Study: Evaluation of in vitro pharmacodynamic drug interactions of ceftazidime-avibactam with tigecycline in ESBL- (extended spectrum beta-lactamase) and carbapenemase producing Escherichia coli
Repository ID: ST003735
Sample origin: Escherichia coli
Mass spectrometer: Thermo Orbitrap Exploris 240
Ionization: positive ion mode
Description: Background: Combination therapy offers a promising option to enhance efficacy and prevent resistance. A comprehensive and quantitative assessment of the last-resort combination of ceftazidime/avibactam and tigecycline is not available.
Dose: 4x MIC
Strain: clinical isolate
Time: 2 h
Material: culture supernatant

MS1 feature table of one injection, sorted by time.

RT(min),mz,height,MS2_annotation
0.04,116.070,2.4e7,
0.04,122.081,1.5e7,
0.09,116.070,2.4e7,
0.09,122.081,1.5e7,
0.36,116.070,2.4e7,
0.53,122.081,1.5e7,
0.66,122.081,1.4e7,
0.75,663.453,1.5e7,
0.76,326.378,3.1e7,C22H48N+
0.78,296.258,1.1e7,C18H34NO2+
0.81,304.300,1.8e7,C21H38N [M]+
0.81,370.270,1.0e7,
0.82,227.175,9.4e6,C12H23N2O2+
0.84,439.291,1.1e8,C22H39N4O5+
0.84,211.144,2.9e7,
0.84,427.292,9.2e6,C21H39N4O5+
0.84,491.286,9.0e6,C25H39N4O6+
0.86,342.202,3.9e7,C16H28N3O5+
0.86,356.218,1.2e7,C17H30N3O5+
0.86,197.128,1.1e7,
0.86,245.128,8.3e6,
0.92,195.113,1.0e7,C10H15N2O2+
0.92,275.208,1.0e7,
0.93,132.102,9.1e6,C6H14NO2+
0.99,342.239,7.5e7,
1.01,344.254,8.6e7,
1.01,685.485,1.2e7,
1.03,245.186,1.8e8,C12H25N2O3+
1.03,328.223,7.1e7,
1.03,100.076,4.1e7,
1.03,279.170,2.6e7,
1.03,671.470,1.3e7,
1.04,316.223,1.8e7,C15H30N3O4+
1.04,122.081,1.4e7,
1.09,116.070,2.1e7,
1.10,100.076,4.7e7,
1.12,122.081,1.6e7,
1.13,100.076,4.6e7,
1.18,116.070,2.3e7,
1.19,100.076,3.4e7,
1.21,100.076,3.5e7,
1.23,116.070,2.5e7,
1.24,100.076,3.3e7,
1.38,122.081,1.5e7,
1.39,100.076,3.2e7,
1.44,100.076,3.4e7,
1.50,100.076,4.9e7,
1.52,251.150,1.0e8,
1.52,271.201,5.2e7,
1.52,241.155,1.8e7,C12H21N2O3+
1.53,158.117,1.5e7,C8H16NO2+
1.55,257.186,6.7e7,C13H25N2O3+
1.55,305.186,2.1e7,C17H25N2O3+
1.55,227.139,2.0e7,C11H19N2O3+
1.56,291.170,2.1e7,C16H23N2O3+
1.56,172.043,1.6e7,C7H10NO2S+
1.56,289.158,1.1e7,C13H25N2O3S+
1.56,354.239,1.0e7,C18H32N3O4+
1.56,275.143,8.7e6,C12H23N2O3S+
1.58,100.076,9.9e7,
1.58,178.068,1.1e7,C10H12NS+
1.58,151.123,8.5e6,C9H15N2+
1.64,116.071,2.0e7,
1.64,359.181,8.9e6,C16H27N2O7+
1.69,342.202,2.1e8,C16H28N3O5+
1.69,683.397,8.2e7,
1.69,255.170,3.9e7,C13H23N2O3+
1.69,321.181,3.3e7,C17H25N2O4+
1.69,376.187,2.8e7,
1.69,356.218,2.7e7,
1.69,584.329,2.2e7,
1.69,259.165,1.7e7,C12H23N2O4+
1.69,307.165,1.7e7,C16H23N2O4+
1.69,118.086,1.6e7,C5H12NO2+
1.69,277.118,1.6e7,
1.69,374.174,1.6e7,C16H28N3O5S+
1.69,316.129,1.3e7,C16H18N3O4+
1.69,132.102,1.3e7,C6H14NO2+
1.69,261.123,1.1e7,C14H17N2O3+
1.69,439.255,1.1e7,C21H35N4O6+
1.69,166.086,9.0e6,C9H12NO2+
1.70,586.381,1.7e7,
1.70,358.270,1.3e7,
1.70,392.254,1.3e7,
1.70,155.081,1.2e7,
1.70,489.307,1.1e7,C26H41N4O5+
1.72,245.095,1.8e7,
1.75,199.108,1.5e7,C9H15N2O3+
1.78,441.307,9.5e7,C22H41N4O5+
1.79,116.071,2.2e7,
1.79,122.081,1.1e7,
1.84,289.155,3.1e7,C16H21N2O3+
1.87,245.095,1.6e7,
1.93,241.155,1.9e7,C12H21N2O3+
1.93,122.081,1.2e7,
1.95,485.260,7.2e7,
1.97,243.134,5.9e7,
2.03,116.070,2.8e7,
2.07,227.175,1.6e7,C12H23N2O2+
2.07,376.223,1.1e7,
